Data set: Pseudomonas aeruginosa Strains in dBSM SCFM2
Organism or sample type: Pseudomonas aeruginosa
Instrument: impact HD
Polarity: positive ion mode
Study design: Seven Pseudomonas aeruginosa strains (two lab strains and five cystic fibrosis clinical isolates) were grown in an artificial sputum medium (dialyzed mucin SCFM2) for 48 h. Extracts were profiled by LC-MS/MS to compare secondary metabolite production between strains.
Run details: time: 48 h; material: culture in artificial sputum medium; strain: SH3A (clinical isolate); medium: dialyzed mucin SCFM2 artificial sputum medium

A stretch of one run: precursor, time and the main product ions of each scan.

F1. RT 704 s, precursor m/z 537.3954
(537.389;100)
(200.951;12)
(64.976;2)
(158.966;1)
(226.951;1)
(336.928;1)
(490.043;1)
(256.257;1)
(268.037;1)
(535.410;1)
(520.777;1)
(493.227;1)
(372.666;1)
(233.113;1)

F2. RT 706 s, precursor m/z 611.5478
(611.542;100)
(609.521;2)
(200.951;2)
(270.977;2)
(283.262;2)
(311.294;1)
(564.549;1)
(355.068;1)
(328.334;1)
(135.001;1)
(336.925;1)
(64.981;1)
(325.314;1)
(100.118;1)
(255.237;1)
(602.192;1)

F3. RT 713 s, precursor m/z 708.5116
(663.448;100)
(607.387;93)
(551.324;92)
(495.262;61)
(664.451;41)
(608.390;38)
(552.328;34)
(496.267;15)
(439.201;10)
(609.395;10)

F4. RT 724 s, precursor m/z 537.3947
(537.389;100)
(200.951;16)
(497.279;3)
(158.962;1)
(336.924;1)
(124.084;1)
(135.002;1)
(282.278;1)
(64.978;1)
(451.251;1)
(504.327;1)

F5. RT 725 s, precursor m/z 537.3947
(537.388;100)
(200.950;21)
(64.977;6)
(369.204;3)
(158.965;2)
(518.262;1)
(405.221;1)
(169.081;1)

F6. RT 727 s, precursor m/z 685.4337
(685.430;100)
(226.951;3)
(135.002;2)
(619.524;1)
(683.425;1)
(158.961;1)
(200.952;1)
(302.996;1)
(665.071;1)
(660.739;1)
(683.651;1)
(437.882;1)
(381.193;1)
(615.416;1)
(655.726;1)
(283.990;1)
(486.108;1)

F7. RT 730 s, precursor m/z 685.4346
(685.427;100)
(226.950;3)
(683.420;2)
(134.020;2)
(142.939;1)
(384.867;1)
(309.135;1)
(672.948;1)
(544.380;1)
(512.276;1)
(187.047;1)
(242.936;1)
(682.554;1)
(109.100;1)
(345.064;1)
(610.910;1)
(352.890;1)
(437.225;1)

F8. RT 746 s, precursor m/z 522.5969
(522.600;100)
(270.319;3)
(298.350;2)
(158.969;1)
(388.839;1)
(131.164;1)
(190.941;1)
(226.954;1)
(336.928;1)
(490.300;1)

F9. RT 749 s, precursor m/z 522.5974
(298.346;100)
(135.002;68)
(158.963;64)
(182.084;40)
(378.169;39)
(208.141;36)
(455.200;36)
(329.183;32)

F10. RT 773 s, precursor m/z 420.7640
(337.184;100)
(335.171;30)
(338.188;25)
(167.009;11)
(240.101;10)
(140.070;10)
(135.123;9)
(96.973;9)
(196.933;8)
(237.997;8)
(189.039;7)
(267.076;7)
(151.040;7)
(193.001;7)
(183.014;7)
(205.120;7)
(252.960;7)
(288.149;6)
